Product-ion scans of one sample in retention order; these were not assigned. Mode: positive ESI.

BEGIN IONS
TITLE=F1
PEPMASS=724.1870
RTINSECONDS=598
226.954 100
409.270 65
467.308 65
467.810 60
158.963 57
563.373 50
710.276 50
583.390 49
720.488 48
720.840 46
447.295 45
525.354 44
710.471 44
721.488 43
505.332 42
438.290 40
721.593 36
709.876 34
705.974 32
612.416 31
END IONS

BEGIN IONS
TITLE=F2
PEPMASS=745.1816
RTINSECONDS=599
745.181 100
725.499 6
725.836 6
726.165 3
438.290 2
226.951 2
409.270 2
726.492 1
467.314 1
447.294 1
525.353 1
742.758 1
505.333 1
496.327 1
186.124 1
554.379 1
737.502 1
742.510 1
743.013 1
743.514 1
467.812 1
438.790 1
END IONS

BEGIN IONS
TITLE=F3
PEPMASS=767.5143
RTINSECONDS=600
745.183 100
744.848 91
745.514 62
226.953 48
745.850 40
764.775 23
765.019 21
746.187 17
764.530 16
765.274 14
362.927 13
158.965 12
725.499 11
765.528 11
765.713 10
725.839 10
765.915 8
753.768 7
726.175 6
430.919 6
746.517 5
766.005 5
END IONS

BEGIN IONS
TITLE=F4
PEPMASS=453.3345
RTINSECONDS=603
187.036 100
188.040 19
453.334 12
184.886 6
END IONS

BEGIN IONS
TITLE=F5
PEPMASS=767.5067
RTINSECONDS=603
745.181 100
744.847 87
745.515 66
745.851 38
226.952 25
765.023 21
764.769 15
746.182 13
765.914 12
764.521 12
765.717 10
765.269 9
765.515 9
746.518 5
745.112 5
158.963 5
757.307 4
END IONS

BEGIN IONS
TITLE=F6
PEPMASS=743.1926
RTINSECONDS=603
725.498 100
725.830 99
226.951 88
467.309 71
438.287 67
525.357 66
496.334 58
265.963 56
409.268 52
740.505 42
409.767 42
554.369 41
505.334 40
380.249 37
739.739 37
438.791 37
679.462 36
371.242 34
447.290 32
117.092 31
467.807 29
186.127 28
END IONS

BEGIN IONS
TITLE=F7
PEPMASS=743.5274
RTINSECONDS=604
725.497 100
467.312 78
226.954 67
725.827 66
438.285 57
409.268 44
740.251 42
265.963 36
737.501 35
496.325 35
740.507 34
389.251 29
621.427 29
186.120 27
554.877 27
467.811 26
496.829 26
525.345 26
380.247 25
505.334 25
409.766 25
679.463 25
END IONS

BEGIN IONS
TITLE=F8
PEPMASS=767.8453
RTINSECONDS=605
745.179 100
744.847 92
745.514 77
745.849 40
226.951 39
746.180 18
765.024 16
764.774 15
765.915 13
765.514 12
765.271 11
764.521 11
765.710 11
766.107 9
746.513 9
362.925 8
766.312 6
430.914 5
294.937 5
END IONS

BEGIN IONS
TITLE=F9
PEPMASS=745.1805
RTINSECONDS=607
745.181 100
467.311 1
438.289 1
525.353 1
725.837 1
743.009 1
726.169 1
742.759 1
496.329 1
554.372 1
409.269 1
679.459 1
447.289 1
389.253 1
226.951 1
725.499 1
737.503 1
496.835 1
554.879 1
380.242 1
525.850 1
351.226 1
END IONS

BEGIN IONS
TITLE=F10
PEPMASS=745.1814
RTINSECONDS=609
745.181 100
409.266 1
438.288 1
496.332 1
525.348 1
725.831 1
447.297 1
380.246 1
467.310 1
226.954 1
186.124 1
743.014 1
737.501 1
505.334 1
563.378 1
742.506 1
621.419 1
554.875 1
725.501 1
END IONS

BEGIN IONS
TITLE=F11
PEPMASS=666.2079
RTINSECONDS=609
666.210 100
226.951 43
663.465 38
158.965 29
664.470 16
265.964 9
90.978 8
664.610 7
663.595 6
END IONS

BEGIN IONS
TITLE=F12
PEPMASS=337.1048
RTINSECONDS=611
337.105 100
335.180 11
END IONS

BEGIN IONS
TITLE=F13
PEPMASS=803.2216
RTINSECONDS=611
803.223 100
745.183 4
226.952 3
744.847 3
801.546 3
801.296 2
745.848 2
745.515 2
801.047 1
554.374 1
774.727 1
409.266 1
467.309 1
438.291 1
679.452 1
737.491 1
796.550 1
496.322 1
784.022 1
795.546 1
525.350 1
467.820 1
END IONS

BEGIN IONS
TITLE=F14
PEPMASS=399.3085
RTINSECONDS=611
399.309 100
129.986 12
END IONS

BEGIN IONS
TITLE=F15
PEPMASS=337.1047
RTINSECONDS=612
337.106 100
335.185 13
END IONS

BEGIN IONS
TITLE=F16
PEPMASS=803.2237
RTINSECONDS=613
803.223 100
745.179 6
745.512 5
744.847 4
801.547 3
801.292 3
226.952 3
745.845 3
801.049 2
409.270 1
554.370 1
496.838 1
313.204 1
525.349 1
380.246 1
505.335 1
583.393 1
496.334 1
467.304 1
158.969 1
216.925 1
438.290 1
END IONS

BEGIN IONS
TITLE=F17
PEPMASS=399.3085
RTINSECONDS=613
399.308 100
129.989 14
90.977 5
184.898 4
197.977 4
END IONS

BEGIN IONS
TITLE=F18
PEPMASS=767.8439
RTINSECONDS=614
745.181 100
744.846 99
745.515 68
745.849 32
226.951 19
746.181 18
764.772 9
765.021 8
765.523 7
764.523 7
158.965 5
765.275 5
746.516 5
765.912 5
766.111 4
END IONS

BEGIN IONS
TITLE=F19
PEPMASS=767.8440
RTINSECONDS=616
745.181 100
744.846 92
745.515 62
745.851 36
746.183 16
226.952 15
764.525 9
764.772 8
746.518 5
765.022 4
765.528 4
765.282 4
764.191 4
END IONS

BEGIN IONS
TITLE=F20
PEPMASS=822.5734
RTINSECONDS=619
822.571 100
803.224 40
802.887 31
803.559 25
803.894 12
744.843 6
745.511 5
226.951 5
745.177 4
804.214 3
820.809 3
804.562 3
820.070 2
793.959 2
90.977 2
745.843 2
801.787 2
812.746 2
820.526 2
802.724 2
583.399 2
467.313 2
END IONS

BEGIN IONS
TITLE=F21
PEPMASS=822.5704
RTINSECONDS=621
822.568 100
803.223 35
802.890 31
803.555 22
803.896 13
226.954 8
745.508 4
745.177 4
804.235 4
820.052 4
801.799 3
744.846 3
216.921 3
821.031 3
525.356 3
820.800 3
819.971 2
820.303 2
804.549 2
158.963 2
820.564 2
496.327 2
END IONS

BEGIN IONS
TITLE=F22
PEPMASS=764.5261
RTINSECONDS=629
745.182 100
744.847 95
745.515 60
764.526 44
745.852 27
746.185 10
226.951 9
762.015 5
761.767 4
END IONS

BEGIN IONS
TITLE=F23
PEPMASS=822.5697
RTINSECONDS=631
822.571 100
803.219 8
802.891 6
803.556 5
226.954 3
803.894 3
525.353 2
820.052 2
745.523 2
744.841 1
158.964 1
409.264 1
745.187 1
801.541 1
812.043 1
216.920 1
795.547 1
186.126 1
764.528 1
554.893 1
467.313 1
90.977 1
END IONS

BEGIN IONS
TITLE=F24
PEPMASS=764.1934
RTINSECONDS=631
745.182 100
744.846 94
745.515 70
764.194 63
745.849 34
226.952 14
746.185 9
762.012 5
216.922 4
761.759 4
746.510 4
END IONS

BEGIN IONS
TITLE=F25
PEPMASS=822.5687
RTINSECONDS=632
822.572 100
803.227 8
802.890 6
803.559 4
226.952 2
803.893 2
438.289 2
380.245 2
583.393 1
265.962 1
158.965 1
745.515 1
819.810 1
496.828 1
641.938 1
801.791 1
409.264 1
804.226 1
820.808 1
820.552 1
809.061 1
438.789 1
END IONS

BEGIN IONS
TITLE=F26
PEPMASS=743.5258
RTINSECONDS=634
226.949 100
265.962 90
740.508 63
438.286 60
743.517 57
467.807 55
447.293 54
740.169 50
409.266 49
737.505 49
467.309 48
380.247 45
739.757 45
496.331 44
740.010 44
740.254 40
371.245 40
621.419 34
739.900 33
389.248 32
438.789 32
496.825 30
END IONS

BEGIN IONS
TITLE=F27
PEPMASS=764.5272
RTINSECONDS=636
764.529 100
745.181 44
744.847 40
745.517 27
745.850 14
226.951 6
746.186 4
761.767 4
761.517 3
748.301 3
748.508 3
748.104 2
216.923 2
762.006 2
158.965 2
END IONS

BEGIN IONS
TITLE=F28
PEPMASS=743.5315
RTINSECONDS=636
740.507 100
226.953 93
265.961 84
740.257 72
739.999 70
739.830 63
467.313 54
438.292 51
129.990 50
496.335 49
409.268 49
739.759 49
728.089 47
158.966 45
740.185 42
467.813 40
737.505 39
389.252 37
447.291 35
525.344 34
679.455 33
380.254 30
END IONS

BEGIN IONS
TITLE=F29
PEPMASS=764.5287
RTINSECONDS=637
764.528 100
745.181 28
744.849 26
745.518 22
745.849 8
226.952 7
746.188 3
761.512 2
761.762 2
762.011 2
748.099 2
762.268 2
748.302 1
216.925 1
748.499 1
727.491 1
762.504 1
751.000 1
END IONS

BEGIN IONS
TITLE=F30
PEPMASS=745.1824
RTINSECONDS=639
745.180 100
742.758 3
743.008 3
742.510 2
743.260 2
743.508 2
265.964 2
226.951 1
158.964 1
438.287 1
467.310 1
743.671 1
467.814 1
409.265 1
505.336 1
730.890 1
351.227 1
438.788 1
525.351 1
129.987 1
737.503 1
583.393 1
END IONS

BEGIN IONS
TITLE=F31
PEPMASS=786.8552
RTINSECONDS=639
764.529 100
764.862 80
764.196 69
765.195 46
226.951 25
765.532 21
744.847 17
745.178 16
745.517 13
783.534 13
765.865 6
785.342 6
362.924 6
784.036 5
745.844 5
763.523 5
784.924 5
763.866 5
243.938 5
748.298 4
783.781 4
END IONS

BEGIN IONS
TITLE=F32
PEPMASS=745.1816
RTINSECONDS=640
745.181 100
743.006 4
742.759 4
742.509 3
743.263 3
743.507 2
226.953 2
265.963 2
438.289 1
380.248 1
409.270 1
158.963 1
679.463 1
728.495 1
496.331 1
467.815 1
583.396 1
467.311 1
175.135 1
737.500 1
729.004 1
129.988 1
END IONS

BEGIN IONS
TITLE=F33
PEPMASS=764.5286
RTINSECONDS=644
764.528 100
745.179 5
744.843 5
745.513 3
226.952 3
748.302 1
496.328 1
745.843 1
467.314 1
525.349 1
761.767 1
467.814 1
748.102 1
438.288 1
762.266 1
554.371 1
762.010 1
748.710 1
761.511 1
175.133 1
746.182 1
186.126 1
END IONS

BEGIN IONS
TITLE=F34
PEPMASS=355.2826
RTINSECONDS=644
355.282 100
90.977 15
158.962 7
80.948 4
END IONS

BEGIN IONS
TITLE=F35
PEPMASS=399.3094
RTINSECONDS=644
399.309 100
129.987 12
158.964 5
90.979 4
397.312 3
END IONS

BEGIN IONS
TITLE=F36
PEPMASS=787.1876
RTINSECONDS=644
764.528 100
764.193 77
764.862 67
765.198 32
765.531 17
226.951 10
765.858 4
766.205 4
763.524 4
END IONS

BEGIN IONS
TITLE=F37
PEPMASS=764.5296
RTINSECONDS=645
764.529 100
744.849 4
745.183 4
226.952 3
745.513 2
748.297 1
496.333 1
745.850 1
438.288 1
762.020 1
467.312 1
761.766 1
748.099 1
409.265 1
438.789 1
380.245 1
525.355 1
389.249 1
525.858 1
761.268 1
218.924 1
END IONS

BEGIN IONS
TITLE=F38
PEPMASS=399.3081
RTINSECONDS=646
399.309 100
129.990 15
197.975 3
END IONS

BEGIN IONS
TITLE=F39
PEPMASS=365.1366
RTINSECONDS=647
90.977 100
365.135 98
158.965 63
226.951 29
243.098 6
363.213 5
END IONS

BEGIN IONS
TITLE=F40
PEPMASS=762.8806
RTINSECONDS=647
226.952 100
744.844 64
745.176 53
748.100 50
216.923 48
745.515 44
748.305 39
438.287 37
467.308 36
525.350 33
743.011 30
742.763 30
748.495 28
389.254 26
352.895 23
496.833 23
158.964 22
679.450 22
737.514 22
583.393 21
743.253 19
554.875 18
END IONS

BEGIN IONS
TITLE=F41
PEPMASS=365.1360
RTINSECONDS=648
365.137 100
90.977 89
158.965 68
226.952 25
243.099 10
105.033 4
END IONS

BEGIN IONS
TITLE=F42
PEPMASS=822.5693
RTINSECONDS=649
822.570 100
764.534 4
764.191 3
764.857 3
226.954 2
496.332 1
525.349 1
438.290 1
409.264 1
820.563 1
737.496 1
583.399 1
820.297 1
765.192 1
554.371 1
467.317 1
765.526 1
438.800 1
158.963 1
802.887 1
554.882 1
380.244 1
END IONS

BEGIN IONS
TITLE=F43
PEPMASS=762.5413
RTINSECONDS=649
226.950 100
216.924 53
744.841 49
467.307 47
748.094 46
745.182 42
743.004 41
554.377 33
525.348 32
158.964 31
747.898 30
737.501 30
525.858 29
438.287 27
496.834 27
745.505 25
420.891 25
759.182 24
743.504 23
742.752 23
748.307 23
679.460 23
END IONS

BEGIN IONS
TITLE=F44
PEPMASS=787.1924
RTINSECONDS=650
764.527 100
764.194 82
764.862 65
765.198 31
765.532 13
226.952 8
765.870 6
END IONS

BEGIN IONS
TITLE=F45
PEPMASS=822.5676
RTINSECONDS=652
822.571 100
764.531 5
764.192 3
764.859 3
765.198 2
226.952 1
467.305 1
525.847 1
438.291 1
803.215 1
765.531 1
525.346 1
265.963 1
496.334 1
117.092 1
801.803 1
409.266 1
554.369 1
819.556 1
812.759 1
175.134 1
186.127 1
END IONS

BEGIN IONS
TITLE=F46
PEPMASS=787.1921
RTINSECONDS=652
764.528 100
764.193 90
764.863 68
765.197 41
765.531 18
226.952 9
765.865 7
END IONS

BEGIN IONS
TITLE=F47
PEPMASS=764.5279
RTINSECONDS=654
764.528 100
438.289 1
467.314 1
226.952 1
409.268 1
496.334 1
744.842 1
748.298 1
748.501 1
467.808 1
745.186 1
END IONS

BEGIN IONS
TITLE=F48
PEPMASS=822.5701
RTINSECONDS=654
822.570 100
764.530 4
764.194 3
764.863 3
765.191 2
226.951 2
525.347 1
820.304 1
820.558 1
467.309 1
803.226 1
496.330 1
438.284 1
409.269 1
818.214 1
554.369 1
801.803 1
216.922 1
380.242 1
820.694 1
342.226 1
583.899 1
END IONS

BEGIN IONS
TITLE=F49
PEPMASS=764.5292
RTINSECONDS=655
764.529 100
226.953 1
467.310 1
438.285 1
525.350 1
496.326 1
744.845 1
409.269 1
END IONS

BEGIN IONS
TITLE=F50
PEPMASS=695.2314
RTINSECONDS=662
695.227 100
226.952 73
216.922 31
158.963 27
692.662 19
692.471 15
352.891 8
218.918 8
680.705 8
310.241 7
692.268 7
692.866 6
680.462 6
680.978 6
693.065 5
80.950 5
692.220 5
692.570 5
683.844 5
691.968 5
END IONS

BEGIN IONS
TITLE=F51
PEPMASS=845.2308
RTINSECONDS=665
822.572 100
822.234 71
822.909 62
823.237 47
823.579 21
841.917 18
841.583 13
842.249 12
226.951 10
823.912 8
764.858 8
265.960 8
842.581 6
764.194 4
764.532 4
END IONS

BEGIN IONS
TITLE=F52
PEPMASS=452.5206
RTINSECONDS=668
452.520 100
187.038 11
228.268 3
END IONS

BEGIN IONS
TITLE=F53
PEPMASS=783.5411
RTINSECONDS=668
764.528 100
764.196 90
764.862 62
765.197 31
783.544 27
765.528 9
226.951 7
END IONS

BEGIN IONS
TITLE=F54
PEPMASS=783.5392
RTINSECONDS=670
764.527 100
764.193 90
764.861 57
783.540 36
765.197 31
765.529 10
226.950 8
END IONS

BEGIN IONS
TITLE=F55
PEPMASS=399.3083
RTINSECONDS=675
399.309 100
129.987 14
END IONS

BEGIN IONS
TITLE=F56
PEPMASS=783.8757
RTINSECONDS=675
783.876 100
764.528 69
764.193 55
764.864 40
765.197 22
765.526 9
226.952 8
END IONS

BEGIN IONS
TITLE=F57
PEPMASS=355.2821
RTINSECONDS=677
355.282 100
90.978 10
158.965 7
80.950 4
END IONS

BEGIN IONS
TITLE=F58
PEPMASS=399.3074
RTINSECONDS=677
399.309 100
129.988 12
90.978 5
265.965 3
END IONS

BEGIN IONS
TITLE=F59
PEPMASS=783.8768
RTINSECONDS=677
783.878 100
764.530 43
764.195 39
764.866 29
765.202 10
226.953 7
765.521 3
158.965 2
780.271 2
765.869 2
765.020 2
764.097 2
END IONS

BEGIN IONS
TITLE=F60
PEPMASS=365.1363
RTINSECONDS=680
365.137 100
90.978 79
158.965 47
226.953 21
243.096 5
161.018 4
105.033 4
END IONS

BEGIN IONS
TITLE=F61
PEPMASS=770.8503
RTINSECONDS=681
226.952 100
362.928 26
430.916 17
158.965 13
294.939 6
769.026 6
768.517 6
753.762 5
90.979 5
768.280 5
769.257 4
END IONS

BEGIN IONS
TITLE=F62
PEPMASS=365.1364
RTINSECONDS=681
90.977 100
365.135 91
158.965 73
226.953 26
243.094 7
END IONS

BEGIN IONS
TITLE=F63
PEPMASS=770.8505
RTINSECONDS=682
226.952 100
362.926 23
158.965 17
430.917 8
294.938 8
90.978 6
768.526 6
227.954 6
768.035 5
265.965 5
754.510 4
END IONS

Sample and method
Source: Homo sapiens
Instrument: impact
Method: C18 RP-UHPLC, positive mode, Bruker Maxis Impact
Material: Stool
Dataset: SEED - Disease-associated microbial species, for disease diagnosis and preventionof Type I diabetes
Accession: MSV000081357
